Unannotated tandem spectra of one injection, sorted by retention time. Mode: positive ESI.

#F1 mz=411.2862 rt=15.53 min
{"mzs": [83.0850,95.0850,145.0986,173.0946,184.0727,191.1056,395.3296,409.2714,409.3116,409.3420,411.2862], "intensities": [6,7,5,5,8,5,6,6,5,4,100]}

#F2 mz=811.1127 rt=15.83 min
{"mzs": [75.0436,97.0643,99.0436,101.0590,125.0590,129.0903,145.0852,157.0850,184.0726,189.1110,190.1078,398.2276,399.2307,431.3114,456.2700,506.3217,742.0733,811.1143], "intensities": [6,6,23,13,8,6,10,19,21,85,22,100,20,4,14,9,5,11]}

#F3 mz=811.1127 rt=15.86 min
{"mzs": [75.0439,97.0644,99.0436,101.0592,125.0591,129.0904,145.0853,157.0851,184.0726,189.1113,190.1083,398.2277,399.2310,401.3023,431.3114,456.2697,506.3224,811.1153], "intensities": [6,8,25,11,7,9,12,19,27,88,22,100,18,4,5,11,11,7]}

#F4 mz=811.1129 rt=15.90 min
{"mzs": [75.0437,97.0646,99.0435,101.0593,125.0586,129.0905,145.0851,157.0850,184.0723,189.1113,190.1084,398.2278,399.2316,401.3013,425.3410,456.2693,506.3218,811.1156], "intensities": [8,9,25,14,11,9,10,22,44,100,25,100,20,10,8,15,11,7]}

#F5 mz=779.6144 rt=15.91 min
{"mzs": [111.0410,125.0566,184.0722,299.2335,401.3015,402.3049], "intensities": [12,6,6,7,100,26]}

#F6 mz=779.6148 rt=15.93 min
{"mzs": [111.0411,125.0567,184.0725,299.2337,401.3015,402.3050], "intensities": [11,6,5,7,100,26]}

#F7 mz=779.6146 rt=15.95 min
{"mzs": [111.0410,125.0565,184.0724,299.2335,401.3014,402.3047], "intensities": [11,6,7,7,100,26]}

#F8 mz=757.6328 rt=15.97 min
{"mzs": [86.0959,129.0905,184.0724,185.0768,401.3025,757.6321], "intensities": [4,8,100,4,10,21]}

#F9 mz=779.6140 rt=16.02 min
{"mzs": [111.0412,184.0723,185.0755,401.3020,402.3050,776.6166,777.6202], "intensities": [8,100,7,51,13,12,8]}

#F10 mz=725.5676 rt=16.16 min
{"mzs": [111.0413,125.0564,169.0824,184.0725,271.2024,345.2403,372.3827,373.2709,374.2778,375.2822,377.3018,725.5678], "intensities": [14,5,13,5,5,12,9,39,100,27,53,76]}

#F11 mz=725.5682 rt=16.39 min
{"mzs": [169.0827,184.0732,345.2392,374.2783,375.2820,725.5682], "intensities": [11,4,11,100,23,83]}

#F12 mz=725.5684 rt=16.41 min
{"mzs": [169.0825,345.2390,374.2784,375.2824,725.5684], "intensities": [12,12,100,23,87]}

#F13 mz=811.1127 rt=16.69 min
{"mzs": [75.0440,97.0644,99.0438,101.0591,125.0590,129.0899,145.0853,157.0849,184.0726,185.0766,189.1114,190.1080,398.2279,399.2306,456.2710,506.3225,807.6085,811.1152], "intensities": [6,7,26,14,8,9,12,21,96,7,91,28,100,23,12,8,4,9]}

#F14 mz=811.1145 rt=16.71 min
{"mzs": [75.0437,97.0646,99.0437,101.0593,125.0588,129.0905,145.0852,157.0852,184.0722,189.1115,190.1077,353.1707,398.2281,399.2310,456.2704,506.3229,742.4097,811.1141], "intensities": [6,6,23,10,8,8,9,22,69,85,27,4,100,22,11,9,5,7]}

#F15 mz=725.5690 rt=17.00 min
{"mzs": [111.0415,169.0830,184.0723,345.2392,373.2704,374.2785,375.2821,376.2867,723.5519,725.5676], "intensities": [6,14,10,17,8,100,28,4,16,88]}

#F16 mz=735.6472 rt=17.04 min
{"mzs": [111.0412,125.0568,184.0726,379.3171,380.3206], "intensities": [14,7,9,100,23]}

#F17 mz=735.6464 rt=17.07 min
{"mzs": [111.0411,115.0865,125.0567,184.0724,185.0755,379.3174,380.3210], "intensities": [13,4,8,76,4,100,24]}

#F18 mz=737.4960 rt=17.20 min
{"mzs": [115.0865,184.0726,185.0760,734.5674,735.5705,737.4960], "intensities": [2,48,3,8,5,100]}

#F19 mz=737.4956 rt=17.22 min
{"mzs": [184.0726,185.0764,734.5677,735.5715,737.4958], "intensities": [62,4,11,5,100]}

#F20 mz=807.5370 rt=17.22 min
{"mzs": [104.1061,124.9993,184.0725,185.0758,189.1111,190.1069,398.2278,804.6464,805.6495,807.5372], "intensities": [6,6,99,6,7,5,10,10,7,100]}

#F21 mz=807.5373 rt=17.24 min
{"mzs": [104.1068,124.9991,184.0725,185.0759,190.1070,398.2284,803.5838,804.6470,805.6497,807.5375], "intensities": [3,3,60,4,3,3,2,6,4,100]}

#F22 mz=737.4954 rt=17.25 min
{"mzs": [115.0859,124.9994,184.0725,185.0756,734.5682,735.5718,737.4962], "intensities": [5,5,100,8,17,11,63]}

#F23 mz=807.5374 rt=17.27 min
{"mzs": [104.1068,184.0727,185.0763,803.5855,804.6472,805.6515,807.5382], "intensities": [2,33,2,2,3,2,100]}

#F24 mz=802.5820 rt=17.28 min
{"mzs": [104.1066,184.0728,185.0761,802.5829], "intensities": [4,100,6,27]}

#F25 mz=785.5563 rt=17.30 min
{"mzs": [107.0853,121.1005,133.1006,184.0728,405.3333,785.5565], "intensities": [4,5,4,100,4,20]}

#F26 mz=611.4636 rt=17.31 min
{"mzs": [509.3968,510.3997,523.4122,609.4490,611.4642], "intensities": [14,6,5,12,100]}

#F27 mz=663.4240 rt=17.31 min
{"mzs": [95.0853,264.2687,278.2834,642.4438,663.4234], "intensities": [8,5,14,9,100]}

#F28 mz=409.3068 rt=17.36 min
{"mzs": [327.2290,328.2310,409.3071], "intensities": [16,3,100]}

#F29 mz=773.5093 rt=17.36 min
{"mzs": [184.0726,185.0757,773.5118], "intensities": [100,4,14]}

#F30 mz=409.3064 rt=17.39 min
{"mzs": [327.2287,409.3070], "intensities": [18,100]}

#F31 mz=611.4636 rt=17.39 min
{"mzs": [507.3807,509.3955,510.3988,523.4116,609.4487,611.4638], "intensities": [8,14,7,5,43,100]}

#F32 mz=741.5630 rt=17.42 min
{"mzs": [184.0724,479.3339,480.3374,493.3492,494.3540,739.5488,741.5629], "intensities": [100,49,13,25,6,7,55]}

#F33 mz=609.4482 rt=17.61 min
{"mzs": [507.3808,508.3843,521.3961,609.4485], "intensities": [16,5,8,100]}

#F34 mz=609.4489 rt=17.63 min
{"mzs": [507.3813,508.3846,521.3967,609.4482], "intensities": [18,6,6,100]}

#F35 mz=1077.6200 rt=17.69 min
{"mzs": [527.3146,528.3182,529.3171,1056.6415,1057.6401,1058.6434,1077.6202], "intensities": [7,7,2,3,2,1,100]}

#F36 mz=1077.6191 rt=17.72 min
{"mzs": [527.3143,528.3176,529.3158,530.3170,1056.6403,1057.6410,1058.6405,1075.6040,1077.6193], "intensities": [6,5,2,1,3,2,1,1,100]}

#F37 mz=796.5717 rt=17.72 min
{"mzs": [184.0725,185.0766,330.2782,343.2863,356.2937,386.3042,396.2882,514.3524,566.4570,567.4592,580.4715,581.4750,668.5268,694.5033,695.5076,792.6388,793.6411,796.5714], "intensities": [48,6,6,3,3,8,3,5,12,4,17,7,3,14,6,4,3,100]}

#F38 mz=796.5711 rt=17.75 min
{"mzs": [184.0727,185.0765,186.0771,330.2783,343.2859,386.3043,514.3535,566.4564,567.4591,580.4729,581.4756,668.5249,694.5049,695.5073,792.6372,793.6364,794.6407,796.5717], "intensities": [95,14,6,7,5,9,6,10,5,16,7,5,12,7,9,5,4,100]}

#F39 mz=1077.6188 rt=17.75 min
{"mzs": [527.3149,528.3177,529.3156,541.3297,555.3423,1056.6414,1057.6418,1058.6403,1075.6046,1077.6207], "intensities": [8,7,2,1,1,3,2,1,3,100]}

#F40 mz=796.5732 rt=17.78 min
{"mzs": [86.0964,184.0728,185.0757,186.0776,580.4711,792.6379,793.6405,794.6403,796.5724], "intensities": [4,100,14,7,5,9,4,4,29]}

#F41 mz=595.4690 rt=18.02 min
{"mzs": [111.0413,491.3857,492.3907,493.4024,494.4042,505.4026,507.4164,508.4216,593.4542,595.4690], "intensities": [4,9,4,8,4,4,6,3,53,100]}

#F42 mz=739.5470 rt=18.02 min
{"mzs": [184.0727,271.2015,375.2505,376.2531,389.2659,390.2695,403.2813,739.5479], "intensities": [13,3,48,9,49,12,6,100]}

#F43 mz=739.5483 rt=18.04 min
{"mzs": [184.0728,245.1866,375.2498,376.2539,389.2653,390.2695,403.2812,739.5475], "intensities": [11,3,45,10,55,11,6,100]}

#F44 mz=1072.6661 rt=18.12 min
{"mzs": [527.3143,528.3178,529.3165,541.3311,1055.6387,1056.6414,1057.6431], "intensities": [100,29,7,7,20,12,5]}

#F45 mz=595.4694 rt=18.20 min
{"mzs": [118.0857,124.0865,132.1014,162.1120,228.1955,338.3416,339.3446,340.3549,365.3204,366.3730,381.3151,382.3186,511.4124,512.5046,515.4503,519.4027,539.4440,593.4550], "intensities": [29,14,25,8,7,100,27,8,7,12,23,8,12,13,9,11,10,8]}

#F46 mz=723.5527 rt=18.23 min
{"mzs": [111.0415,271.2028,285.2206,373.2720,721.5368,723.5529], "intensities": [11,9,5,5,6,100]}

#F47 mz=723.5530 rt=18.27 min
{"mzs": [111.0413,271.2028,285.2178,373.2706,721.5380,723.5529], "intensities": [8,11,4,6,4,100]}

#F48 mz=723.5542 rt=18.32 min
{"mzs": [111.0414,123.0411,271.2024,285.2180,352.2942,373.2705,519.4180,723.5533], "intensities": [10,4,9,5,4,5,4,100]}

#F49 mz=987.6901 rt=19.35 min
{"mzs": [725.4610,726.4652,739.4752,740.4800,987.6903], "intensities": [42,13,21,10,100]}

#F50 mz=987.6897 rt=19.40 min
{"mzs": [459.2706,725.4621,726.4634,727.4672,739.4778,740.4800,741.4836,987.6906], "intensities": [2,48,19,4,22,12,2,100]}

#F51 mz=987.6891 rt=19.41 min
{"mzs": [725.4608,726.4634,727.4644,739.4758,740.4800,741.4814,987.6902], "intensities": [45,16,5,26,10,3,100]}

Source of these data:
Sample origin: Discodermia (sponge)
Method: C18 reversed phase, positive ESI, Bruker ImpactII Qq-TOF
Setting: Solomon Islands
Material: frozen sponge tissue
Extract: dichloromethane-methanol (1:1)
Dataset: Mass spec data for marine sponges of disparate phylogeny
